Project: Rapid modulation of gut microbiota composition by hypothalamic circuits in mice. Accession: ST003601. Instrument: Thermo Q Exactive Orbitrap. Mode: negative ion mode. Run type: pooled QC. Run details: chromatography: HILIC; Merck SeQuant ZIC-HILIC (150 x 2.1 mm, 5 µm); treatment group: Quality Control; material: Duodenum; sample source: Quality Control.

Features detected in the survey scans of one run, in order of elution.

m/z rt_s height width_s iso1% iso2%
393.191 531 6.7e5 19 22 30
271.085 531 4.1e5 16 - -
425.163 531 3.5e5 13 - -
389.187 531 3.0e5 13 - -
508.254 531 2.9e5 10 - -
472.278 531 2.8e5 16 - -
304.134 531 2.0e5 19 - -
166.995 531 2.0e5 52 - -
328.187 531 1.1e5 26 - -
478.244 531 1.1e5 16 - -
183.005 531 6.1e4 45 - -
588.331 534 8.8e5 10 - -
578.302 534 8.4e5 13 - -
229.998 534 7.0e5 52 - -
192.034 534 6.1e5 42 - -
266.088 534 3.8e5 10 - -
211.002 534 3.5e5 26 - -
429.236 534 2.9e5 23 - -
245.007 534 2.1e5 16 - -
174.047 534 1.7e5 16 - -
394.176 534 1.6e5 23 - -
169.052 534 1.5e5 45 - -
212.999 534 1.4e5 16 - -
445.230 534 1.3e5 20 - -
83.026 534 1.2e5 45 - -
465.212 534 1.1e5 16 - -
244.119 534 1.0e5 13 - -
230.007 534 9.4e4 45 - -
137.026 534 5.5e4 19 - -
125.930 534 5.2e4 61 - -
453.305 534 4.5e4 23 - -
248.078 534 4.2e4 23 - -
308.138 537 6.6e5 20 - -
272.161 537 5.8e5 20 17 -
221.903 537 3.3e5 29 - -
228.011 537 3.0e5 29 - -
136.864 537 2.1e5 42 - -
310.135 537 2.1e5 20 - -
187.109 537 2.0e5 16 - -
657.326 537 1.8e5 13 - -
473.261 537 1.6e5 23 - -
457.186 537 1.5e5 13 - -
242.079 537 1.2e5 20 - -
176.044 537 1.1e5 23 - -
273.020 537 1.1e5 16 - -
223.900 537 7.9e4 26 - -
118.006 537 5.2e4 68 - -
348.160 541 9.0e5 13 - -
384.137 541 6.3e5 13 - -
467.228 541 5.6e5 13 23 40
428.251 541 5.3e5 13 - -
431.251 541 5.3e5 13 - -
464.228 541 2.8e5 16 - -
289.069 541 2.3e5 16 - -
386.133 541 2.1e5 13 - -
458.262 541 1.9e5 20 - -
494.238 541 1.6e5 16 - -
421.209 541 1.5e5 10 - -
375.171 541 1.2e5 19 - -
411.148 541 1.1e5 16 - -
284.161 541 1.0e5 32 - -
174.013 541 1.0e5 48 - -
226.013 541 8.2e4 26 - -
419.197 541 7.9e4 32 - -
502.288 541 7.5e4 13 - -
196.041 541 7.0e4 19 - -
301.096 544 4.0e5 20 - -
194.013 544 1.8e5 20 - -
340.146 544 1.2e5 58 - -
381.215 544 1.2e5 26 - -
154.059 547 4.8e5 13 - -
338.149 547 4.2e5 16 - -
302.172 547 4.2e5 16 - -
480.305 547 4.0e5 16 - -
538.314 547 3.9e5 10 - -
484.278 547 3.8e5 10 - -
500.272 547 3.0e5 13 - -
134.896 547 2.2e5 32 - -
407.207 547 2.0e5 20 - -
217.120 547 1.8e5 16 - -
445.267 547 1.5e5 29 - -
552.283 547 1.4e5 26 - -
350.110 547 9.6e4 23 - -
455.173 547 9.5e4 32 - -
205.036 547 7.9e4 23 - -
93.010 547 5.9e4 52 - -
181.073 551 6.9e5 13 - -
186.018 551 5.1e5 13 - -
190.035 551 3.1e5 13 - -
80.973 551 2.9e5 16 - -
262.013 551 2.4e5 10 - -
82.955 551 1.5e5 13 - -
294.029 551 9.9e4 23 - -
316.188 554 6.2e5 26 - -
352.165 554 4.1e5 23 16 -
275.054 554 3.9e5 13 - -
792.535 554 5.4e4 20 - -
309.112 557 5.1e5 13 - -
295.107 557 1.9e5 19 - -
326.487 557 5.7e4 16 - -
193.816 560 6.6e5 13 - -
106.924 560 6.1e5 19 - -
74.940 560 5.6e5 19 - -
135.032 560 4.1e5 26 - -
207.837 560 3.9e5 16 - -
205.840 560 3.6e5 19 - -
256.822 560 3.3e5 13 - -
517.988 560 2.8e5 16 - -
515.991 560 2.8e5 20 - -
258.819 560 2.6e5 16 - -
317.064 560 2.3e5 23 - -
513.994 560 1.8e5 16 - -
519.986 560 1.1e5 16 - -
166.065 560 7.3e4 39 - -
229.956 560 6.1e4 16 - -
319.061 560 5.2e4 16 - -
248.979 563 8.9e5 20 - -
301.982 563 7.6e5 20 - -
223.086 563 6.8e5 23 - -
80.978 563 6.6e5 23 - -
303.979 563 6.3e5 20 - -
462.989 563 6.0e5 20 28 75
250.976 563 5.7e5 20 - -
246.982 563 5.4e5 20 - -
460.992 563 4.5e5 20 31 -
356.983 563 4.4e5 16 - -
91.967 563 4.3e5 20 - -
299.985 563 3.7e5 20 - -
354.986 563 3.6e5 20 - -
305.976 563 2.8e5 20 - -
409.986 563 2.5e5 16 - -
355.985 563 2.4e5 20 - -
225.083 563 2.2e5 29 - -
180.056 563 2.1e5 16 - -
407.989 563 2.1e5 16 - -
466.984 563 2.0e5 20 - -
252.974 563 2.0e5 20 - -
411.983 563 1.5e5 16 - -
458.995 563 1.5e5 20 - -
80.995 563 1.5e5 26 - -
188.113 563 1.4e5 29 - -
352.989 563 9.2e4 20 - -
276.479 563 8.0e4 16 - -
231.953 563 7.2e4 20 - -
307.974 563 7.2e4 20 - -
597.494 563 6.8e4 13 - -
199.038 567 8.4e5 10 - -
108.921 567 6.2e5 20 - -
329.483 567 5.5e5 13 - -
199.971 567 4.2e5 20 - -
330.481 567 4.1e5 16 - -
328.484 567 3.9e5 20 - -
127.945 567 3.4e5 20 - -
165.035 567 2.6e5 13 - -
327.486 567 2.5e5 20 - -
331.480 567 2.4e5 16 - -
84.977 567 2.1e5 26 - -
110.918 567 2.1e5 23 - -
178.950 567 2.0e5 20 - -
92.929 567 1.8e5 32 - -
357.981 567 1.7e5 13 - -
358.980 567 1.6e5 20 - -
176.954 567 1.3e5 13 - -
94.926 567 1.3e5 29 - -
383.484 567 9.4e4 16 - -
382.486 567 9.2e4 20 - -
489.491 567 7.2e4 16 - -
82.993 567 5.9e4 19 - -
304.977 567 5.9e4 16 - -
210.932 570 7.7e5 16 - -
409.186 570 7.3e5 16 18 28
373.209 570 4.8e5 16 - -
257.070 570 4.3e5 13 - -
209.935 570 2.1e5 26 - -
153.870 570 1.5e5 36 - -
155.867 570 1.1e5 52 - -
291.066 573 5.6e5 10 - -
411.147 573 5.4e5 19 - -
258.109 573 4.4e5 13 - -
68.996 573 4.0e5 16 - -
415.220 573 3.4e5 13 - -
375.171 573 3.0e5 13 - -
423.201 573 2.3e5 13 - -
361.091 573 2.0e5 13 - -
178.978 573 9.9e4 39 - -
316.151 576 8.2e5 16 13 -
128.934 576 7.4e5 63 - -
221.903 576 5.9e5 22 - -
130.958 576 5.8e5 16 - -
134.866 576 4.6e5 106 - -
86.000 576 4.2e5 67 - -
176.029 576 3.4e5 26 - -
387.225 576 3.2e5 13 - -
414.236 576 3.1e5 13 - -
211.002 576 3.0e5 26 - -
145.015 576 2.9e5 64 - -
401.204 576 2.8e5 10 - -
444.246 576 2.7e5 19 - -
91.027 576 2.6e5 35 - -
99.010 576 2.5e5 63 - -
